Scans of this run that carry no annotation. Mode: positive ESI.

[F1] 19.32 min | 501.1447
m/e          Abundance
288.262      4
304.280      21
349.256      13
427.321      10
431.371      100
445.276      10
455.362      5
465.308      6
482.427      4
483.355      20
484.309      36

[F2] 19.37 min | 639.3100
m/e          Abundance
527.297      4
581.521      18
582.317      100
583.227      56

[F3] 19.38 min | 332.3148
m/e          Abundance
122.059      87
284.264      100
296.265      4
314.253      64

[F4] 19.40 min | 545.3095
m/e          Abundance
183.075      4
209.106      5
235.047      6
253.072      7
309.130      7
323.237      6
433.185      6
471.250      11
485.347      10
489.245      41
510.463      4
517.341      9
527.337      100
528.387      81

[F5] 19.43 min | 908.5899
m/e          Abundance
187.877      10
195.012      11
272.294      48
385.349      16
472.275      28
477.086      13
498.237      16
504.273      11
524.396      15
557.428      17
562.250      10
623.359      13
626.552      11
637.511      14
645.416      10
648.547      58
650.507      19
666.487      10
670.559      16
687.382      11
700.474      19
735.296      17
738.644      10
785.734      11
794.396      12
817.513      10
821.533      32
834.290      22
848.787      11
852.446      12
854.520      17
862.757      15
873.552      57
878.685      22
890.561      100
891.536      54

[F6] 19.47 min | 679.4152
m/e          Abundance
184.002      5
401.217      13
619.422      11
623.438      6
649.456      5
661.496      24
662.491      100

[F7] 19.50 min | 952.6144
m/e          Abundance
315.035      6
316.153      10
319.192      8
334.346      6
448.180      6
504.607      8
566.685      6
621.269      8
635.556      15
660.439      6
691.512      7
692.522      14
699.244      7
715.211      8
756.367      8
805.315      19
811.471      9
816.538      7
823.754      9
826.444      8
833.572      6
843.331      7
861.772      8
867.559      44
878.598      8
889.407      8
893.604      9
895.519      20
896.383      11
908.605      27
917.608      24
918.245      7
922.606      8
925.535      6
934.661      38
935.729      100

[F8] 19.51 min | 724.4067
m/e          Abundance
361.254      37
364.234      100
365.342      4
600.395      5
626.573      5
637.440      9
668.440      4
689.420      7
690.638      7
694.230      7
706.424      34
707.437      40

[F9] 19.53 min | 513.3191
m/e          Abundance
135.012      11
173.039      7
191.059      21
209.082      100
221.063      9
241.114      6
265.144      38
341.152      43
399.197      6
415.224      17
421.215      14
439.266      6
457.253      35
467.399      9
469.279      17
477.292      8
494.406      19
495.351      54
496.363      25
505.070      5

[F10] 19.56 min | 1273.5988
m/e          Abundance
525.241      14
581.235      42
637.300      100

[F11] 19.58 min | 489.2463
m/e          Abundance
307.102      4
359.105      6
400.734      7
415.144      17
429.148      6
433.202      100
453.304      29
471.303      43
472.310      9
480.851      6

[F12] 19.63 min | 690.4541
m/e          Abundance
184.071      5
341.988      5
505.313      11
543.383      13
561.263      92
562.052      4
569.332      10
599.372      26
615.917      5
617.372      100
631.439      7
655.417      9
659.857      4
672.504      24
673.440      30
681.635      83

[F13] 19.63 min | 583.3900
m/e          Abundance
163.111      6
219.174      100
337.023      4
338.026      5
339.027      5
394.088      6
395.091      8
471.122      7
526.182      6
527.185      29
527.299      9

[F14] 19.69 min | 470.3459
m/e          Abundance
270.236      56
288.188      8
414.080      19
452.325      100
453.276      6

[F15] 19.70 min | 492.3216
m/e          Abundance
324.155      5
418.241      4
419.249      4
421.241      10
422.279      8
433.341      6
435.206      6
436.231      30
455.372      6
456.369      9
474.347      20
475.328      100

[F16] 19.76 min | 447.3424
m/e          Abundance
347.236      43
359.231      100
360.220      7
391.213      13
401.211      13
411.299      6
417.352      7
429.314      77
430.317      14
431.081      7
447.338      76

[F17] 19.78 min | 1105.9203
m/e          Abundance
245.162      12
410.160      12
428.416      19
506.458      11
598.516      14
607.278      19
609.756      20
662.357      19
680.045      14
740.206      44
747.915      12
774.475      13
779.466      24
835.504      19
849.559      13
856.419      12
866.421      13
958.148      33
968.602      34
975.514      25
989.804      35
1010.689     30
1013.511     35
1021.423     26
1043.948     12
1049.567     36
1054.891     19
1059.468     16
1061.688     26
1069.428     43
1070.706     62
1074.930     13
1078.677     16
1087.552     100
1088.668     74
1089.793     16

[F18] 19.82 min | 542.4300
m/e          Abundance
195.074      20
196.080      16
281.140      35
282.135      42
283.130      12
358.211      56
359.206      100
360.208      37
523.460      5
524.422      7
525.370      8
542.434      31

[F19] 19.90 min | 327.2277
m/e          Abundance
133.031      9
135.059      9
175.104      4
177.141      6
211.164      9
215.134      7
239.125      5
243.247      5
245.096      10
250.976      28
253.067      7
257.151      7
267.183      9
269.231      6
270.148      5
271.122      68
281.203      17
283.267      8
284.239      7
285.238      14
291.203      10
299.219      23
308.300      11
309.207      100
310.242      5

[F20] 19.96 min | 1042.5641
m/e          Abundance
289.101      15
493.236      47
573.333      13
777.385      100
857.480      30
909.507      5
927.543      4
1025.494     11

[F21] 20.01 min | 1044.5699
m/e          Abundance
289.231      14
290.143      10
493.275      31
494.289      39
495.341      21
573.409      5
574.375      12
575.368      8
777.431      16
778.434      58
779.445      100
857.671      5
858.567      13
859.490      39
911.517      5
929.563      11
1009.612     4
1026.573     8
1027.552     22

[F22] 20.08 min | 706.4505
m/e          Abundance
184.006      72
185.010      4
521.292      22
559.295      16
577.259      100
633.457      16
646.632      4
660.467      5
670.398      6
671.497      9
688.443      32
689.446      28

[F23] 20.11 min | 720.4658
m/e          Abundance
184.016      100
185.077      5
535.615      17
543.344      8
578.596      4
579.494      13
581.492      7
599.328      14
614.321      10
615.297      5
617.485      11
622.693      5
633.277      5
637.491      28
647.425      9
655.451      30
659.037      5
660.204      7
661.293      9
664.415      5
674.540      7
677.714      4
684.498      51
685.514      10
690.528      9
702.489      57
703.405      39
711.115      9

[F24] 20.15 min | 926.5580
m/e          Abundance
666.543      16
671.432      9
741.539      6
835.484      42
853.519      100
891.642      53
908.654      19
909.615      53

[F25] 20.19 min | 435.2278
m/e          Abundance
305.074      5
323.087      18
361.156      25
379.154      100
417.227      13

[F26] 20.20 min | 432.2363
m/e          Abundance
270.255      13
273.197      5
289.046      70
316.243      9
318.334      12
320.908      14
322.943      8
331.168      9
332.207      4
333.251      4
344.007      5
349.214      30
350.229      10
361.283      11
362.257      6
376.245      16
386.326      5
387.195      10
396.382      4
397.258      6
403.275      9
404.371      7
413.300      8
414.251      30
415.225      100
423.482      8

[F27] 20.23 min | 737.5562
m/e          Abundance
184.051      15
185.113      6
221.222      8
235.124      7
259.234      6
263.200      54
273.251      8
283.229      6
397.191      7
453.312      12
475.407      6
495.455      6
552.607      7
579.947      6
594.351      7
596.604      7
603.438      6
608.416      11
611.332      6
639.503      15
667.272      16
677.512      20
681.466      12
691.425      18
693.384      7
695.670      7
696.417      9
701.408      16
702.487      13
707.511      11
714.943      6
719.438      100
720.433      91
721.312      7
725.609      6
729.238      6

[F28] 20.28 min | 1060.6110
m/e          Abundance
251.084      6
265.241      7
535.332      25
549.262      24
609.374      4
777.435      5
819.436      100
833.469      97
1025.649     5
1043.580     21

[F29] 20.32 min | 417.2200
m/e          Abundance
119.038      30
120.034      19
121.006      8
129.038      23
157.059      9
165.027      7
288.344      7
296.092      5
297.103      14
305.139      8
311.114      6
315.198      21
329.208      13
335.218      10
343.136      6
347.173      10
361.145      100
375.174      6
381.289      4
389.218      60
398.474      5
399.267      49
400.290      6

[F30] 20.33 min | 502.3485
m/e          Abundance
304.249      11
305.246      16
361.254      31
431.326      11
432.315      4
484.344      11
485.332      100

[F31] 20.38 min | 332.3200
m/e          Abundance
91.105       7
118.043      6
122.030      100
236.098      10
240.234      47
261.185      5
270.289      13
271.311      8
276.156      5
284.257      91
296.324      6
313.203      11
314.263      90
315.167      8

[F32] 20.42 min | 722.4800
m/e          Abundance
177.028      100
291.185      8
335.222      4
662.479      15
704.520      6
705.510      56

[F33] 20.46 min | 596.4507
m/e          Abundance
237.042      7
281.084      20
337.167      100
414.223      31
578.364      11
579.318      5

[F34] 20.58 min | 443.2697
m/e          Abundance
155.056      5
270.285      5
288.247      18
289.290      5
299.204      6
316.231      5
331.141      4
369.201      6
373.265      5
383.265      6
386.244      6
387.195      100
388.207      12
397.255      7
407.266      4
424.294      5
425.278      35
426.301      10

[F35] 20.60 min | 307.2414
m/e          Abundance
145.059      16
195.090      14
201.123      53
251.082      100
289.204      8

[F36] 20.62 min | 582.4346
m/e          Abundance
195.080      6
281.128      13
397.350      21
400.236      4
477.347      8
496.407      55
497.358      5
525.200      5
526.202      28
564.369      100
565.354      6
582.434      16

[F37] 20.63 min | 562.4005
m/e          Abundance
149.073      7
199.089      5
286.337      4
303.134      62
321.400      7
322.148      6
335.289      7
352.306      21
353.310      36
364.238      18
373.231      7
380.199      79
381.247      5
390.290      59
401.155      5
421.318      12
426.232      8
436.944      9
443.276      9
461.345      13
462.483      4
475.258      20
489.342      5
492.188      11
499.512      6
502.273      7
503.305      16
506.256      17
516.506      10
518.407      15
526.391      10
527.317      27
534.484      7
544.422      99
545.383      100
554.005      6

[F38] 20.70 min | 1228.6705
m/e          Abundance
419.192      19
549.288      34
569.364      10
609.251      9
703.357      33
793.456      5
833.455      98
853.480      18
987.528      92
1077.567     12
1117.632     100

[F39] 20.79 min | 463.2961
m/e          Abundance
351.148      4
389.220      69
407.215      100
407.855      5
445.286      56

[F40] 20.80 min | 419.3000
m/e          Abundance
147.033      12
148.027      6
203.092      83
204.094      81
259.149      31
260.158      52
346.159      5
356.245      5
363.162      100
401.253      7

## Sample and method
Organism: Homo sapiens
Instrument: LTQ Orbitrap Velos
Preparation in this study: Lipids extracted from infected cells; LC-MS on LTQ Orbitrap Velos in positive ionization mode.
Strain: 2B4
Time: 36 h post-infection
Material: cells
Treatment: icSARS-CoV infection
Dose: MOI 5
Method: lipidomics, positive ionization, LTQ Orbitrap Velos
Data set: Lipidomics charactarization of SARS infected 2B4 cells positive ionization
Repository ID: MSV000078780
